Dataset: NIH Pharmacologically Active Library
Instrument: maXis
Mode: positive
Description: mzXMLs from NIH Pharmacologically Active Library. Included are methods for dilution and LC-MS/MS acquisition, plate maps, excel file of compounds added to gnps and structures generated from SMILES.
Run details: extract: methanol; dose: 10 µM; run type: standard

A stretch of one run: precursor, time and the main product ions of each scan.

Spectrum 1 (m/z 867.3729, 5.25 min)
# MAJOR
453.167 / 454.172
# MINOR
135.008 / 166.092 / 221.943 / 360.954 / 370.018 / 381.141 / 450.222 / 453.057 / 455.171 / 456.148 / 460.163 / 531.123

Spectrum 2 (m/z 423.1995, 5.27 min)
# MAJOR
140.967 / 143.056 / 167.105 / 178.048 / 202.111 / 221.923 / 226.093 / 314.212 / 377.273 / 423.197
# MINOR
147.115 / 223.015 / 245.103 / 280.949

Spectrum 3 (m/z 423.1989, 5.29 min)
# MAJOR
101.025 / 160.974 / 163.113 / 210.042 / 295.187 / 296.165 / 313.207 / 324.218 / 343.243 / 347.148 / 379.062 / 380.897 / 401.977 / 423.195

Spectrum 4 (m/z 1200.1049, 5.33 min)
# MAJOR
132.014 / 162.996 / 279.035 / 279.102 / 280.096 / 285.115 / 386.859 / 447.844 / 500.912 / 724.872 / 730.822 / 933.438 / 939.852 / 1198.540

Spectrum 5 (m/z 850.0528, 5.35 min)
# MAJOR
339.947 / 808.004 / 809.008
# MINOR
95.088 / 158.958 / 178.005 / 194.908 / 212.928 / 451.968 / 563.936 / 637.805 / 645.352 / 675.941 / 828.516

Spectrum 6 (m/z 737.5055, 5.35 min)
# MAJOR
339.184 / 585.980 / 737.501
# MINOR
194.000 / 255.932 / 291.165 / 307.000 / 321.133 / 388.807 / 513.038 / 550.310 / 555.195 / 637.433 / 661.438

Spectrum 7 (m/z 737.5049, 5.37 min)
# MAJOR
737.500
# MINOR
151.149 / 265.048 / 272.172 / 329.251 / 391.740 / 399.161 / 410.312 / 470.855 / 494.788 / 531.811 / 539.190 / 605.048 / 690.256

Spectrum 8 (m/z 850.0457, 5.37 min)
# MAJOR
174.975 / 245.948 / 339.943 / 349.979 / 359.968 / 363.090 / 397.778 / 420.885 / 459.348 / 505.193 / 628.710 / 696.997 / 807.994 / 809.003

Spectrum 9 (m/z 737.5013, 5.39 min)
# MAJOR
737.499
# MINOR
222.902 / 226.096 / 290.928 / 296.930 / 327.095 / 338.953 / 399.010 / 414.127 / 437.185 / 438.194 / 511.777 / 532.937 / 629.754

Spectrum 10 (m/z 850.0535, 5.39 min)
# MAJOR
162.953 / 173.987 / 245.935 / 303.115 / 319.922 / 355.264 / 437.194 / 451.949 / 515.928 / 675.982 / 705.103 / 706.848 / 808.007 / 809.000

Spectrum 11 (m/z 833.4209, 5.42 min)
# MAJOR
437.194
# MINOR
155.082 / 273.026 / 277.975 / 292.846 / 299.869 / 413.365 / 437.776 / 438.191 / 524.849 / 602.754 / 614.682 / 622.617 / 711.697

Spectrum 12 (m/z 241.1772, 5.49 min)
# MAJOR
117.072 / 123.084 / 133.067 / 134.114 / 134.957 / 145.067 / 158.101 / 171.103 / 177.064 / 184.103 / 196.101 / 197.126 / 211.128 / 212.133

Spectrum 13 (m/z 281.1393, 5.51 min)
# MAJOR
67.053 / 105.069 / 107.089 / 115.048 / 133.066 / 179.032 / 212.066 / 212.104 / 213.035 / 253.046 / 257.070 / 261.074 / 279.087 / 279.170

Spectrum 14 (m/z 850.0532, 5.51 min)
# MAJOR
164.103 / 266.930 / 328.987 / 331.207 / 335.940 / 363.162 / 436.760 / 437.196 / 447.107 / 474.958 / 610.199 / 675.974 / 807.998 / 809.002

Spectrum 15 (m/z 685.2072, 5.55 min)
# MAJOR
354.098 / 355.099 / 356.096
# MINOR
133.944 / 143.018 / 177.003 / 272.159 / 298.039 / 300.033 / 331.186 / 352.213 / 353.143 / 357.098 / 613.025

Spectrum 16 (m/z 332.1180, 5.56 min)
# MAJOR
123.043 / 154.017 / 170.060 / 184.082 / 233.025 / 276.052
# MINOR
114.015 / 156.010 / 212.068 / 213.078 / 222.035 / 226.036 / 278.049 / 288.080

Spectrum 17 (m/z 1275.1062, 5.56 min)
# MAJOR
354.095 / 356.093 / 943.985
# MINOR
204.974 / 217.227 / 246.163 / 289.135 / 298.032 / 317.101 / 339.070 / 855.218 / 944.985 / 954.442 / 1266.988

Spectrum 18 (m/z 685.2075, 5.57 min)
# MAJOR
147.112 / 213.108 / 228.930 / 239.135 / 241.829 / 323.244 / 325.240 / 354.097 / 355.098 / 356.095 / 392.911 / 393.223 / 558.088 / 584.464

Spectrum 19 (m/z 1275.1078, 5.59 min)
# MAJOR
347.185 / 353.129 / 354.096 / 355.099 / 357.112 / 358.045 / 372.110 / 437.197 / 658.779 / 832.773 / 942.783 / 943.962 / 944.003 / 1104.076

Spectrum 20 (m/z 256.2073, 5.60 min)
# MAJOR
156.085 / 165.956 / 170.096 / 171.105 / 184.113 / 256.209
# MINOR
113.061 / 140.030 / 140.900 / 167.918 / 172.111 / 185.131 / 196.174 / 243.873

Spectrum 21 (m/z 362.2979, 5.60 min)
# MAJOR
72.001 / 102.092 / 123.117 / 128.109 / 149.033 / 211.944 / 240.960 / 247.223 / 274.996 / 283.264 / 284.275 / 340.326 / 341.331 / 342.248

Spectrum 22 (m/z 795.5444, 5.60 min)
# MAJOR
795.543
# MINOR
129.105 / 251.087 / 321.843 / 367.442 / 381.087 / 427.139 / 512.826 / 518.335 / 526.162 / 549.265 / 570.503 / 655.223 / 735.159

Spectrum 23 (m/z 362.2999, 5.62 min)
# MAJOR
102.090 / 103.094 / 145.051 / 165.985 / 202.103 / 236.107 / 267.920 / 283.262 / 284.271 / 321.154 / 325.147 / 340.320 / 341.344 / 352.829

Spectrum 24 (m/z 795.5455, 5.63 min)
# MAJOR
187.988 / 232.931 / 287.091 / 329.092 / 354.915 / 421.207 / 470.777 / 528.329 / 545.860 / 547.805 / 600.303 / 692.176 / 698.017 / 795.537

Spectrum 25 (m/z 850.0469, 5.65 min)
# MAJOR
295.197 / 309.971 / 411.837 / 543.953 / 570.774 / 635.982 / 675.994 / 678.987 / 807.998
# MINOR
254.987 / 415.781 / 471.974 / 472.952 / 680.866

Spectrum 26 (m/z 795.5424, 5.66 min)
# MAJOR
124.933 / 207.036 / 226.941 / 277.209 / 306.906 / 329.201 / 330.896 / 369.000 / 370.163 / 465.215 / 465.322 / 500.867 / 674.142 / 682.784

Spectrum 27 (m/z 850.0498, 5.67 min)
# MAJOR
563.974 / 807.999
# MINOR
161.025 / 240.889 / 254.914 / 284.007 / 321.136 / 391.947 / 449.534 / 468.802 / 589.740 / 615.980 / 629.879 / 812.888

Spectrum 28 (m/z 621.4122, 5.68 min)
# MAJOR
133.985 / 187.056 / 190.924 / 237.080 / 252.919 / 260.885 / 315.169 / 327.178 / 402.328 / 486.505 / 531.472 / 559.805 / 601.367 / 621.404

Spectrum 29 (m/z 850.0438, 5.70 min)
# MAJOR
675.965 / 808.000 / 809.014
# MINOR
158.960 / 165.083 / 247.007 / 267.067 / 312.971 / 350.206 / 368.977 / 520.889 / 693.992 / 695.962 / 790.387

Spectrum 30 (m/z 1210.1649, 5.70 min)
# MAJOR
233.090 / 289.153 / 290.159
# MINOR
64.047 / 177.029 / 194.794 / 223.866 / 287.196 / 307.170 / 343.132 / 465.223 / 502.838 / 667.065 / 793.445
